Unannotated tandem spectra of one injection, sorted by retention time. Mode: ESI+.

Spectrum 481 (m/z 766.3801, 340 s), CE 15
[61.9230 <79> 68.9131 <67> 84.0808 <74> 129.1037 <47> 136.0763 <49> 674.7981 <41> 693.8004 <50> 720.5250 <62> 741.2222 <63> 742.4343 <42> 749.9629 <74> 750.2330 <72> 756.0669 <68> 756.7414 <44> 757.0789 <100> 757.3306 <58> 757.3774 <54> 761.9229 <44>]

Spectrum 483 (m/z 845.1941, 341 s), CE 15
[471.4785 <36> 734.5834 <36> 796.8217 <68> 804.0160 <39> 818.0931 <42> 818.6302 <68> 821.1363 <37> 822.1392 <42> 827.2125 <36> 830.6314 <100> 834.4799 <38> 837.4401 <36> 838.4648 <85> 840.1470 <49> 840.2582 <62> 840.3998 <69> 840.8176 <37> 843.6783 <42>]

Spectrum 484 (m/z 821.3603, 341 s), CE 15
[84.0443 <50> 84.0806 <69> 129.1023 <72> 670.6826 <60> 741.8303 <70> 748.6661 <52> 759.6643 <71> 767.8859 <58> 781.6425 <82> 783.0421 <53> 786.6537 <61> 806.0715 <57> 808.0317 <92> 812.2495 <51> 815.1210 <100> 818.0734 <97> 818.2159 <54> 818.9268 <80>]

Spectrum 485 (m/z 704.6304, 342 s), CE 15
[84.0805 <79> 129.1013 <100> 136.0762 <74> 579.6362 <37> 581.6209 <38> 610.0407 <38> 633.2888 <41> 658.7737 <41> 664.3545 <40> 667.0793 <64> 671.1817 <58> 679.3176 <53> 685.1913 <44> 687.3445 <39> 688.7693 <41> 691.6132 <72> 693.3445 <43> 693.9242 <46>]

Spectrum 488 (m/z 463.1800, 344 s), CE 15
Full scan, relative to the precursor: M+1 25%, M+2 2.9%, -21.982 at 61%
[118.0661 <3> 138.0627 <3> 150.0554 <3> 156.0737 <6> 156.9802 <3> 157.8006 <28> 208.0034 <3> 220.0755 <4> 224.0473 <5> 229.1544 <3> 287.0542 <7> 290.1188 <3> 300.0619 <3> 305.1587 <3> 309.9634 <3> 333.1566 <3> 365.7926 <3> 463.1803 <100>]

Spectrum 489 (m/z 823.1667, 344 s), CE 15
[84.0812 <83> 129.1024 <66> 136.0741 <37> 620.6232 <38> 749.1631 <51> 750.7735 <40> 761.3582 <50> 762.4866 <42> 772.8152 <69> 792.8393 <37> 797.0067 <46> 802.5799 <72> 803.6202 <79> 804.4014 <44> 814.6727 <73> 816.4246 <59> 817.1389 <43> 817.8901 <100>]

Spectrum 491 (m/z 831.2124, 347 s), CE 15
[70.0666 <46> 84.0816 <100> 717.0891 <46> 727.2119 <36> 746.1260 <37> 748.4534 <41> 765.7748 <36> 767.8212 <36> 772.8026 <51> 808.1569 <44> 808.4088 <46> 808.6686 <59> 808.9142 <58> 809.1757 <37> 817.5250 <67> 824.8038 <36> 824.9303 <36> 828.5941 <36>]

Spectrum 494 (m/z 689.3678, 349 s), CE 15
[84.0446 <60> 84.0798 <100> 86.0967 <53> 110.0702 <79> 129.1024 <62> 136.0789 <46> 391.3238 <45> 549.5428 <47> 604.7176 <68> 640.3429 <57> 643.8954 <56> 650.8172 <43> 655.8431 <48> 676.0076 <88> 683.0414 <59> 685.7521 <48> 686.1649 <50> 686.7808 <45>]

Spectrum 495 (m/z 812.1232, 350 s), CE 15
[84.0800 <52> 129.1022 <100> 351.2010 <47> 706.0762 <84> 725.9048 <50> 754.9830 <45> 761.6907 <80> 766.3934 <48> 771.7391 <45> 775.0634 <57> 785.6713 <73> 790.0495 <49> 796.5919 <52> 800.4951 <54> 803.2951 <57> 805.0195 <50> 806.0366 <49> 809.9184 <43>]

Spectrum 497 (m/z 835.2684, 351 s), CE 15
[70.0652 <67> 84.0815 <69> 129.1021 <74> 136.0772 <77> 694.1841 <66> 704.3705 <64> 721.3444 <67> 741.5081 <69> 799.6357 <70> 801.8468 <91> 804.8011 <68> 816.9089 <82> 824.4555 <100> 826.6977 <73> 827.0511 <71> 828.4901 <65> 833.3442 <89> 833.4347 <100>]

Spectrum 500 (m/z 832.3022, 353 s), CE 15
[70.0649 <66> 84.0809 <60> 129.1023 <100> 713.3282 <69> 728.5347 <66> 736.0701 <55> 738.8204 <63> 750.7192 <59> 755.3729 <69> 757.3569 <98> 768.3516 <69> 783.2628 <91> 796.4254 <94> 801.4990 <51> 803.7122 <74> 812.3715 <68> 813.9869 <56> 814.0635 <56>]

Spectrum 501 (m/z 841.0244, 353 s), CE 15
[129.1039 <69> 723.3455 <57> 731.5958 <100> 755.3916 <45> 780.1595 <52> 800.8907 <63> 804.2028 <49> 806.7358 <54> 807.4601 <53> 812.3866 <48> 817.8304 <61> 821.4785 <49> 822.0706 <43> 824.3862 <52> 824.8939 <72> 828.6415 <42> 831.0375 <89> 833.4011 <50>]

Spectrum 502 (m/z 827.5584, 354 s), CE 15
[70.0651 <59> 84.0448 <60> 120.0814 <85> 129.1036 <53> 669.5821 <46> 740.5648 <64> 764.8574 <66> 788.1921 <53> 789.5478 <61> 799.1407 <50> 808.7042 <49> 809.4300 <80> 810.1547 <100> 811.4462 <76> 811.6685 <58> 820.1478 <50> 820.3253 <51> 820.6108 <54>]

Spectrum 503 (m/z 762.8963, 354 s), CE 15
[84.0441 <57> 102.0567 <46> 120.0810 <55> 129.1018 <100> 136.0763 <65> 502.7498 <48> 558.5229 <48> 573.2974 <49> 598.4232 <48> 611.0510 <67> 697.6160 <50> 703.3538 <46> 722.1871 <49> 740.3534 <86> 755.0187 <88> 758.0818 <55> 759.4952 <72> 760.8781 <51>]

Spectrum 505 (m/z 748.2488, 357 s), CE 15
[70.0658 <38> 86.0963 <41> 96.1167 <83> 125.9103 <40> 128.0370 <53> 132.9878 <60> 624.9738 <38> 657.4837 <42> 685.8562 <37> 687.8472 <43> 704.3445 <41> 717.9898 <80> 723.6036 <36> 729.0656 <44> 739.1530 <56> 739.6308 <43> 744.2115 <57> 746.0707 <100>]

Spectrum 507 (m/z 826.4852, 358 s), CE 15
[84.0819 <44> 86.0969 <39> 129.1027 <50> 641.3380 <41> 650.1080 <58> 709.1945 <49> 711.5260 <64> 717.9060 <38> 772.9509 <49> 794.9196 <100> 801.0434 <81> 808.1568 <37> 808.9318 <40> 811.6614 <59> 816.9429 <48> 820.5273 <70> 821.0938 <61> 823.9311 <45>]

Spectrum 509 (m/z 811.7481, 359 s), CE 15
[84.0798 <51> 110.0714 <51> 129.1015 <83> 668.6187 <56> 682.7530 <87> 703.6864 <46> 706.0408 <45> 711.3295 <44> 721.3889 <53> 728.5241 <46> 743.2103 <47> 781.1902 <63> 781.5132 <56> 787.2138 <55> 794.2927 <47> 795.4402 <71> 802.5227 <100> 809.3110 <54>]

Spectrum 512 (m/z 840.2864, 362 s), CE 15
[84.0816 <47> 86.0966 <69> 110.0721 <57> 120.0815 <57> 129.1026 <51> 737.8057 <53> 754.2612 <51> 776.0181 <75> 800.7061 <52> 801.0847 <48> 803.2394 <53> 813.4750 <93> 818.1152 <49> 818.2466 <50> 819.3884 <54> 823.9207 <50> 827.7531 <52> 828.0789 <100>]

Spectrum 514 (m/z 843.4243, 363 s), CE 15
[70.0656 <76> 84.0449 <57> 84.0813 <54> 120.0816 <62> 745.8652 <51> 771.9557 <72> 785.3658 <72> 796.6755 <52> 806.5212 <82> 809.4286 <64> 811.2922 <78> 818.2220 <100> 824.4476 <56> 825.1484 <52> 833.5507 <58> 837.9495 <80> 839.2320 <54> 843.4134 <62>]

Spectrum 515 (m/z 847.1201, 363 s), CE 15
[70.0650 <56> 84.0457 <49> 86.0976 <74> 120.0802 <61> 129.1024 <74> 613.8355 <57> 661.3666 <52> 677.8195 <48> 726.9177 <85> 771.0840 <100> 771.4308 <56> 784.4199 <80> 806.1653 <46> 812.6132 <67> 825.5717 <42> 833.4269 <44> 839.9657 <68> 844.7462 <44>]

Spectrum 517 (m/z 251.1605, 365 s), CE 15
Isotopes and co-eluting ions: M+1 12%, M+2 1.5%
[51.9122 <9> 53.9397 <8> 57.9125 <10> 57.9874 <7> 58.0309 <17> 63.0662 <15> 65.9229 <9> 71.0619 <9> 72.0958 <10> 77.9232 <8> 90.1108 <8> 95.9218 <8> 112.0101 <9> 113.0851 <9> 124.0283 <9> 144.8141 <14> 166.9679 <13> 251.1610 <100>]

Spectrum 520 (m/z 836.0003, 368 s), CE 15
[120.0796 <84> 129.1011 <75> 136.0761 <92> 173.1277 <75> 205.2413 <58> 521.0522 <66> 541.3077 <100> 545.3138 <62> 555.9636 <76> 576.7796 <70> 618.3328 <60> 643.5957 <82> 678.8271 <85> 700.0622 <71> 720.1100 <73> 773.1380 <68> 779.3904 <57> 812.8346 <54>]

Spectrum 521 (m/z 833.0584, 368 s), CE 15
[70.0649 <52> 129.1016 <100> 146.0632 <68> 195.0746 <61> 252.1074 <46> 573.1473 <53> 602.7960 <49> 658.3384 <52> 665.3525 <60> 716.0983 <48> 727.3524 <54> 734.0646 <70> 745.0704 <61> 763.0386 <74> 777.9172 <67> 794.0563 <53> 803.4109 <72> 804.7039 <49>]

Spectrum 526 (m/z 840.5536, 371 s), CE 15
[129.1000 <67> 136.0767 <56> 343.6757 <100> 443.1281 <96> 560.4868 <52> 595.2637 <46> 628.0428 <63> 647.7723 <52> 684.7057 <65> 728.3088 <54> 732.3541 <52> 749.0475 <55> 766.2188 <82> 813.1475 <62> 818.9287 <57> 821.0614 <54> 824.1341 <51> 827.7086 <72>]

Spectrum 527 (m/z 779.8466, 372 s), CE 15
[84.0807 <12> 86.0983 <16> 120.0800 <17> 129.1034 <12> 205.1387 <100> 287.2642 <22> 434.7203 <18> 450.7458 <14> 518.2825 <15> 571.6031 <12> 648.5593 <18> 667.9832 <20> 671.1505 <17> 687.7563 <14> 720.6025 <15> 743.9389 <12> 758.3934 <12> 770.7368 <18>]

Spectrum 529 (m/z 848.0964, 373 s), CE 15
[70.9243 <46> 70.9897 <45> 71.0677 <100> 72.9141 <51> 86.0965 <73> 88.0896 <52> 97.9639 <68> 100.9651 <46> 110.0713 <46> 120.0810 <90> 121.0839 <46> 129.1021 <44> 136.0752 <51> 144.1013 <61> 151.1747 <63> 158.1148 <50> 261.9285 <86> 472.5208 <78>]

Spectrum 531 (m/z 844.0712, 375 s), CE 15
[84.0814 <49> 215.1377 <43> 406.6688 <58> 585.5665 <53> 598.5194 <41> 655.3446 <40> 689.3334 <100> 697.9871 <44> 704.8417 <45> 711.2110 <44> 735.0101 <38> 761.0732 <52> 789.3245 <74> 808.8342 <69> 823.8463 <46> 825.7541 <42> 831.6768 <40> 837.3942 <38>]

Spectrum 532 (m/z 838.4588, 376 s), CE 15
[70.0661 <100> 86.0959 <76> 120.0816 <52> 129.1039 <56> 136.0743 <49> 177.1022 <57> 198.1269 <48> 298.1369 <78> 446.1131 <59> 639.9819 <58> 644.1244 <68> 682.5184 <50> 710.3432 <59> 724.5084 <80> 729.8221 <49> 777.5406 <56> 780.6722 <85> 814.7059 <87>]

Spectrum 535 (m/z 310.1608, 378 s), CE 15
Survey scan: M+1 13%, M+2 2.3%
[51.9092 <2> 55.0332 <2> 63.9230 <2> 63.9568 <5> 65.9788 <2> 89.9099 <2> 93.0210 <2> 97.9699 <3> 100.1002 <4> 102.9135 <2> 126.0157 <2> 175.0976 <2> 229.0588 <3> 253.1404 <33> 254.1437 <4> 298.0454 <3> 305.2793 <2> 310.1610 <100>]

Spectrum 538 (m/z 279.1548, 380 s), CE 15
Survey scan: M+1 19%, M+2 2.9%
[105.0714 <95> 115.0545 <100> 132.9365 <47> 134.0963 <91> 141.0709 <55> 148.0849 <55> 149.0605 <45> 150.0529 <57> 155.0631 <49> 162.1002 <84> 173.1067 <44> 178.0780 <55> 179.0874 <60> 191.0860 <49> 193.0497 <52> 201.0456 <79> 207.0746 <64> 279.1584 <68>]

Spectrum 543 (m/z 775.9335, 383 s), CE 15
[84.0810 <29> 244.9517 <53> 273.0759 <30> 300.1169 <36> 315.1479 <32> 327.7168 <35> 423.6762 <33> 473.1275 <32> 526.3124 <52> 678.3821 <100> 690.3663 <30> 696.0914 <44> 714.9147 <40> 743.3906 <36> 746.6594 <41> 747.0836 <42> 763.8911 <50> 767.2506 <39>]

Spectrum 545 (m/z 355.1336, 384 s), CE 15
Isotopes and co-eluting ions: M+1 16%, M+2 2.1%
[93.0682 <46> 121.0995 <67> 127.0782 <46> 135.0819 <59> 135.1123 <54> 140.0701 <68> 151.1120 <48> 161.0650 <100> 164.1090 <67> 187.2415 <60> 192.8695 <76> 202.0681 <83> 213.1059 <59> 216.1478 <74> 218.0581 <68> 253.1412 <49> 324.0910 <52> 329.9176 <49>]

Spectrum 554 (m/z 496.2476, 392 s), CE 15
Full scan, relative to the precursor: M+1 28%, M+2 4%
[102.0456 <8> 161.0953 <7> 177.0350 <7> 191.0777 <7> 216.0827 <9> 255.0647 <6> 267.0594 <6> 271.9969 <6> 300.0922 <7> 316.1883 <100> 317.1835 <7> 317.1926 <17> 321.1439 <14> 331.0832 <13> 344.1225 <7> 401.2242 <6> 407.0587 <6> 496.2483 <42>]

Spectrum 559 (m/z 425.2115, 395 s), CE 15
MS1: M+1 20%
[68.9636 <26> 76.9164 <83> 79.9822 <22> 82.9403 <23> 91.8737 <46> 91.8908 <49> 108.0533 <23> 129.0394 <23> 137.9753 <60> 143.9719 <31> 164.9447 <100> 178.8095 <21> 190.2347 <28> 215.1365 <21> 293.2193 <30> 310.0228 <26> 336.0247 <29> 425.2094 <42>]

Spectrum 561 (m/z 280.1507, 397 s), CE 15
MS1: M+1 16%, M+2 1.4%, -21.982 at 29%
[81.0703 <54> 91.0553 <51> 94.0657 <55> 129.0709 <45> 133.1001 <68> 159.0781 <44> 179.0859 <65> 180.0805 <41> 194.0814 <41> 197.1267 <41> 201.0404 <41> 201.0454 <47> 220.0569 <51> 221.0751 <42> 239.0994 <46> 253.0880 <41> 265.0562 <47> 265.0630 <100>]

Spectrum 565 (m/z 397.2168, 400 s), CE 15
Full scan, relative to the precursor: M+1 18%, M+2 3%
[50.9147 <1> 55.0299 <1> 56.8951 <2> 59.0132 <1> 66.9351 <1> 71.9526 <1> 74.0251 <1> 81.9958 <1> 91.0594 <1> 92.1306 <1> 116.0355 <1> 161.1322 <1> 166.0719 <1> 169.0765 <1> 193.7951 <1> 235.1643 <2> 369.3758 <1> 397.2167 <100>]

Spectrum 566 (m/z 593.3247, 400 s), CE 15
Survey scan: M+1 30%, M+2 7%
[209.8364 <1> 291.0381 <1> 343.1671 <1> 593.3253 <100>]

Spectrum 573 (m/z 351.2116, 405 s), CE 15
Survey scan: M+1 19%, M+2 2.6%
[91.0548 <5> 122.0630 <4> 148.0833 <3> 157.1011 <5> 159.1167 <7> 162.0938 <3> 173.0596 <3> 174.0893 <3> 188.1059 <3> 191.0694 <4> 197.1317 <3> 199.1426 <4> 236.0878 <3> 256.8758 <3> 271.0573 <4> 278.0800 <3> 293.1690 <3> 351.2122 <100>]

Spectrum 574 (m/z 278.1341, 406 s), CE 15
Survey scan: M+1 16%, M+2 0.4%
[75.0233 <25> 76.0275 <5> 93.0333 <6> 110.9994 <100> 111.0552 <2> 112.0029 <17> 112.9970 <75> 114.0004 <10> 129.0110 <9> 129.0709 <3> 130.0112 <3> 131.0062 <5> 143.0857 <3> 174.9589 <15> 176.9576 <11> 201.0440 <3> 201.0483 <3> 221.1093 <2>]

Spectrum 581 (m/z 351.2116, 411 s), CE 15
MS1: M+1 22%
[81.0683 <39> 133.0646 <20> 143.0512 <17> 145.0998 <25> 159.1165 <17> 164.8727 <16> 166.2044 <43> 166.9562 <22> 175.1110 <19> 177.0549 <17> 199.1477 <33> 213.1631 <19> 227.1754 <25> 256.7779 <19> 271.0576 <16> 279.0469 <21> 281.7383 <32> 351.2150 <100>]

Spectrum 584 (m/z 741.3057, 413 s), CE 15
[86.0604 <8> 110.0723 <7> 143.1191 <5> 173.1419 <36> 216.0994 <6> 263.1159 <6> 347.0933 <5> 352.1091 <6> 365.1077 <5> 461.1216 <15> 476.2902 <7> 523.1243 <11> 612.4863 <5> 653.9553 <6> 682.6965 <13> 705.6614 <7> 724.9972 <5> 741.3062 <100>]

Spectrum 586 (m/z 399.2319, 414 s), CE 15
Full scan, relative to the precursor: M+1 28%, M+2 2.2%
[289.9088 <1> 385.9304 <1> 399.2325 <100>]

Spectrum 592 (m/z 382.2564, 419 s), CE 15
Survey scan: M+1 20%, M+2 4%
[79.0562 <29> 93.0687 <46> 95.0867 <40> 107.0833 <29> 109.1023 <31> 131.0875 <26> 135.1167 <33> 153.0920 <30> 174.1297 <40> 195.0347 <38> 222.1806 <27> 222.1874 <43> 232.1166 <100> 246.0861 <26> 256.7604 <27> 262.1227 <31> 323.1873 <37> 382.2520 <73>]

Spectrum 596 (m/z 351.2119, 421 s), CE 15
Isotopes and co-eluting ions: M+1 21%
[93.0721 <5> 95.9898 <5> 121.0621 <5> 124.0520 <7> 131.0853 <6> 160.0871 <5> 179.0340 <94> 185.0953 <6> 185.1302 <7> 190.0771 <7> 195.1343 <5> 207.1109 <5> 238.1785 <6> 248.0734 <5> 290.2108 <5> 312.3448 <5> 333.2000 <9> 351.2138 <100>]

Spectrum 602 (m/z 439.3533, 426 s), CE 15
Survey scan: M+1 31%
[67.0537 <3> 109.1017 <3> 161.1321 <4> 163.1451 <3> 175.0640 <3> 201.0107 <5> 203.1776 <5> 221.0470 <20> 236.0746 <21> 249.0816 <5> 249.0894 <3> 249.1830 <3> 264.1043 <100> 264.1497 <6> 265.1077 <8> 268.0988 <4> 295.1148 <3> 422.2326 <3>]

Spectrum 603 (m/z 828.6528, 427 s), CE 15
[187.1439 <67> 270.1031 <80> 286.9679 <53> 319.1320 <66> 336.1145 <59> 351.1096 <66> 371.1552 <57> 425.2026 <54> 437.7661 <87> 489.3158 <61> 545.7420 <57> 549.2812 <75> 738.3641 <54> 743.7065 <100> 794.3582 <61> 808.7222 <59> 812.0186 <59> 819.4230 <63>]

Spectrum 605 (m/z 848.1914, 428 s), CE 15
[84.0807 <72> 120.0815 <76> 136.0773 <56> 159.1139 <39> 207.0791 <44> 348.6608 <38> 389.3904 <71> 597.3694 <50> 602.2479 <42> 622.8509 <52> 655.7563 <46> 668.8257 <100> 669.3003 <46> 718.9380 <50> 787.4110 <56> 799.4143 <93> 809.1607 <58> 809.3545 <47>]

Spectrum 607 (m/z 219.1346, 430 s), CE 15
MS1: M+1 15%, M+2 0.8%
[50.0786 <62> 59.9092 <61> 68.9274 <47> 69.9697 <64> 73.0171 <82> 73.0667 <53> 77.9415 <85> 77.9594 <53> 86.9273 <54> 88.9744 <100> 94.0701 <50> 103.9132 <48> 107.1421 <59> 129.9020 <63> 150.0573 <50> 154.0185 <71> 154.8267 <52> 187.8655 <47>]

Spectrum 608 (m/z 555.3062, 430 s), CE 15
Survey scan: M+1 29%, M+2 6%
[81.0700 <14> 86.9562 <12> 137.0244 <14> 147.1143 <14> 164.0374 <10> 166.0901 <18> 188.1181 <10> 202.1168 <19> 202.1242 <19> 229.0324 <11> 333.2097 <26> 351.4159 <26> 378.2625 <10> 390.2271 <11> 399.8978 <18> 452.4023 <19> 531.5701 <18> 555.3071 <100>]

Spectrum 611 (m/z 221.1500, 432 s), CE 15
[65.0392 <53> 67.9373 <95> 91.0544 <87> 93.0704 <71> 93.9754 <75> 97.0274 <63> 117.0691 <57> 140.0390 <55> 145.0872 <77> 161.1355 <53> 165.0739 <100> 167.0340 <57> 173.0816 <83> 178.0797 <55> 192.0812 <63> 194.0985 <51> 197.1392 <67> 199.0803 <65>]

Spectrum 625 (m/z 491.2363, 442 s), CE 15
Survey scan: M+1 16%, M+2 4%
[52.9584 <73> 52.9902 <55> 60.0622 <61> 64.9473 <46> 68.0688 <48> 88.0384 <49> 88.0480 <53> 89.8964 <76> 92.9210 <100> 95.0655 <59> 121.0428 <78> 130.0469 <44> 141.0793 <77> 143.0984 <49> 149.9985 <71> 184.9462 <89> 185.8755 <46> 259.0436 <96>]

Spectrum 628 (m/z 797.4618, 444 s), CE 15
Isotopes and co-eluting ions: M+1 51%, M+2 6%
[113.1104 <63> 143.0851 <71> 271.0580 <83> 361.0357 <100> 381.2156 <70> 424.3718 <43> 489.8494 <42> 529.1166 <48> 568.6575 <69> 581.8250 <61> 677.0631 <55> 691.3364 <45> 702.3583 <69> 706.8380 <50> 729.1094 <58> 743.8763 <55> 772.5608 <78> 773.1431 <56>]

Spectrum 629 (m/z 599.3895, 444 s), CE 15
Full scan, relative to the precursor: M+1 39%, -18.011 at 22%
[85.0668 <72> 133.0931 <56> 133.0988 <88> 159.0788 <72> 189.1650 <47> 228.1032 <45> 273.1078 <57> 283.1331 <46> 312.8398 <100> 314.1059 <63> 333.1438 <66> 356.0938 <72> 362.0688 <46> 380.0848 <54> 418.2667 <53> 425.0865 <45> 443.4563 <47> 552.5798 <54>]

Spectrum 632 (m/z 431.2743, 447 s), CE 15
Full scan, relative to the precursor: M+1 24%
[294.8896 <1> 356.8090 <1> 431.2748 <100>]

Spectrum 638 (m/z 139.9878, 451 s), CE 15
[85.0495 <32> 91.0565 <25> 99.9646 <25> 100.9367 <47> 102.8937 <35> 103.0489 <37> 114.0476 <53> 115.0523 <100> 127.0514 <42> 128.0585 <12> 128.0632 <64>]

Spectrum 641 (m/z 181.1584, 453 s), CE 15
[59.9288 <9> 69.0455 <16> 73.9580 <16> 96.0419 <24> 98.9619 <100> 99.0508 <11> 100.0432 <9> 100.9542 <13> 100.9592 <13> 124.8980 <14> 126.0663 <9> 129.0645 <19> 141.0679 <16> 153.0728 <31> 165.0670 <10> 177.0651 <8>]

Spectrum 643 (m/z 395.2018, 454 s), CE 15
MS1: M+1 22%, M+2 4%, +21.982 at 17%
[55.0693 <28> 59.9865 <37> 64.9034 <27> 66.0887 <39> 68.9946 <34> 73.9098 <31> 74.9812 <28> 80.0481 <35> 80.8801 <26> 84.0129 <33> 86.1024 <33> 89.0338 <82> 107.9330 <33> 112.9073 <72> 138.1703 <27> 179.9420 <31> 206.7889 <100> 254.0332 <40>]

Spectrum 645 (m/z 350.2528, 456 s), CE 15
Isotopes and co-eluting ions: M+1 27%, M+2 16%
[87.0613 <37> 87.0647 <30> 115.0518 <47> 115.0578 <64> 115.0931 <59> 123.0822 <31> 143.0887 <29> 166.1335 <26> 169.0882 <23> 189.1000 <34> 209.1290 <38> 211.0610 <22> 213.8949 <43> 218.1575 <24> 220.1687 <42> 271.0626 <100> 282.9907 <26> 307.1711 <27>]

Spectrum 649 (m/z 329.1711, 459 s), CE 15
[51.9750 <94> 63.0767 <100> 67.9440 <38> 70.9434 <35> 73.0518 <45> 88.8866 <33> 94.9618 <60> 113.9289 <51> 115.8898 <34> 130.8869 <39> 132.9505 <60> 155.0874 <33> 165.1266 <100> 200.0161 <36> 209.1188 <43> 216.7528 <35> 230.9090 <33> 320.3137 <39>]

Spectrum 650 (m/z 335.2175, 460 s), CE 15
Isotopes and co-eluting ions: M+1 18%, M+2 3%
[91.0539 <15> 95.0855 <16> 111.0846 <15> 145.1016 <26> 165.1272 <17> 179.0680 <25> 179.1253 <18> 180.0980 <27> 189.7835 <21> 194.1160 <16> 220.0826 <21> 228.1454 <19> 231.1775 <15> 244.0660 <15> 250.1446 <14> 261.1462 <16> 324.2392 <16> 335.2223 <100>]

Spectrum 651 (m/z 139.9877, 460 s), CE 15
[100.9597 <36> 115.0541 <100> 122.0702 <89> 128.0634 <45>]

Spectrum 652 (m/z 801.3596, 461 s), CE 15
[126.9987 <26> 203.0143 <40> 361.0325 <75> 361.0406 <82> 413.2649 <25> 494.2450 <16> 517.4520 <15> 534.1161 <15> 557.0068 <16> 591.0443 <16> 593.6553 <18> 597.8415 <25> 680.3869 <37> 695.8221 <34> 718.3567 <31> 728.4890 <17> 774.0830 <18> 801.3489 <100>]

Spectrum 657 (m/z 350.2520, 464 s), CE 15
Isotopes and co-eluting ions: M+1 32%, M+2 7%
[67.0554 <100> 87.0634 <65> 115.0576 <88> 131.0885 <88> 157.1021 <85> 160.1175 <79> 169.0761 <83> 185.1365 <71> 193.0528 <75> 198.1053 <71> 225.1658 <88> 232.0536 <67> 239.9055 <79> 269.1537 <73> 286.1427 <69> 287.0943 <94> 306.1837 <67> 334.1171 <67>]

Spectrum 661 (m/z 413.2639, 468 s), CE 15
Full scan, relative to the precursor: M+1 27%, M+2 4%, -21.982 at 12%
[51.9991 <28> 58.9579 <29> 61.9639 <34> 70.0888 <27> 70.9010 <27> 71.0512 <26> 78.1043 <26> 82.0150 <31> 82.9398 <26> 113.1028 <42> 113.8990 <39> 123.1141 <26> 136.0759 <26> 136.1479 <31> 142.1443 <30> 150.9645 <40> 163.8855 <28> 413.2643 <100>]

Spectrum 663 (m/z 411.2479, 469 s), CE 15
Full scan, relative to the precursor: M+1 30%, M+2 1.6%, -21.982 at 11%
[117.0692 <13> 163.0333 <10> 171.0053 <13> 181.0858 <17> 186.1368 <15> 209.0229 <14> 236.1722 <11> 239.0904 <12> 241.0437 <16> 262.1328 <19> 308.9660 <12> 311.7945 <11> 312.1537 <13> 329.8171 <13> 359.1253 <15> 384.0598 <12> 384.1514 <11> 411.2488 <100>]

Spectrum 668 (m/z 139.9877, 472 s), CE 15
[52.9098 <39> 68.9910 <62> 98.9619 <54> 115.0544 <100> 124.1513 <90> 135.8999 <41>]

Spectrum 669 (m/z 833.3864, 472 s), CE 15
[178.0362 <8> 203.0174 <36> 241.0269 <11> 249.2599 <11> 339.9185 <9> 361.0357 <100> 379.0126 <9> 384.1876 <8> 567.3337 <12> 572.3360 <12> 652.3384 <15> 699.3464 <8> 713.3801 <10> 735.8818 <10> 774.3049 <8> 789.7859 <14> 806.4584 <11> 833.3897 <86>]

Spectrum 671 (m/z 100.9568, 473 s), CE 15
[56.9184 <100>]

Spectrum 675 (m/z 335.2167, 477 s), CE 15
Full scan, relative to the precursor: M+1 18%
[91.0555 <66> 144.0770 <52> 144.0895 <100> 147.1155 <96> 155.0837 <75> 157.0989 <48> 157.1050 <48> 169.9040 <52> 171.1174 <52> 190.1415 <52> 205.0941 <48> 209.1291 <68> 211.1025 <46> 223.0570 <48> 227.1409 <61> 239.1770 <46> 249.1966 <97> 263.8656 <48>]

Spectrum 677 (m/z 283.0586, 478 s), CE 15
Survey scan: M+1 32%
[106.0611 <31> 107.1284 <36> 123.0086 <25> 129.0691 <32> 134.0584 <47> 136.0720 <35> 139.0424 <59> 141.0706 <37> 174.8643 <70> 203.0706 <27> 243.8833 <33> 253.0408 <28> 256.0695 <47> 257.2021 <24> 267.1808 <24> 268.2107 <29> 275.0841 <36> 283.0626 <100>]

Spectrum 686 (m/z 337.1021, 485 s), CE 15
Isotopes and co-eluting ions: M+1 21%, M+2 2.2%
[96.0674 <41> 129.0714 <100> 143.0879 <66> 156.0892 <40> 166.7955 <79> 174.8600 <41> 193.0182 <56> 197.9162 <51> 199.1480 <62> 207.1132 <52> 208.1414 <64> 223.0587 <53> 257.1543 <66> 273.7829 <47> 280.2064 <41> 309.3761 <58> 316.7857 <68> 322.1512 <58>]

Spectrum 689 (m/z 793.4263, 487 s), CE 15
[71.0682 <80> 82.0652 <70> 100.9673 <54> 170.0926 <62> 184.0716 <100> 185.1665 <46> 203.1779 <64> 232.1286 <76> 239.1738 <44> 305.0406 <46> 324.1526 <50> 326.1692 <46> 405.3084 <46> 408.1465 <50> 438.3600 <54> 495.2780 <56> 580.3111 <46> 719.0867 <49>]

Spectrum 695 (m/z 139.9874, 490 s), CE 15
[98.0958 <61> 98.9606 <100> 99.9637 <65> 112.0748 <73>]

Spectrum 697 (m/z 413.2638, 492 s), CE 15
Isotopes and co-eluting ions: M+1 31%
[53.0703 <23> 61.9964 <11> 65.9133 <10> 83.9305 <12> 116.9959 <17> 123.0759 <16> 124.0015 <11> 204.0827 <10> 211.2683 <11> 223.1205 <17> 252.9401 <10> 281.9640 <16> 297.2793 <30> 331.7687 <9> 356.4122 <10> 371.3473 <9> 405.2255 <10> 413.2656 <100>]

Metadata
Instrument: Waters SYNAPT G2-S
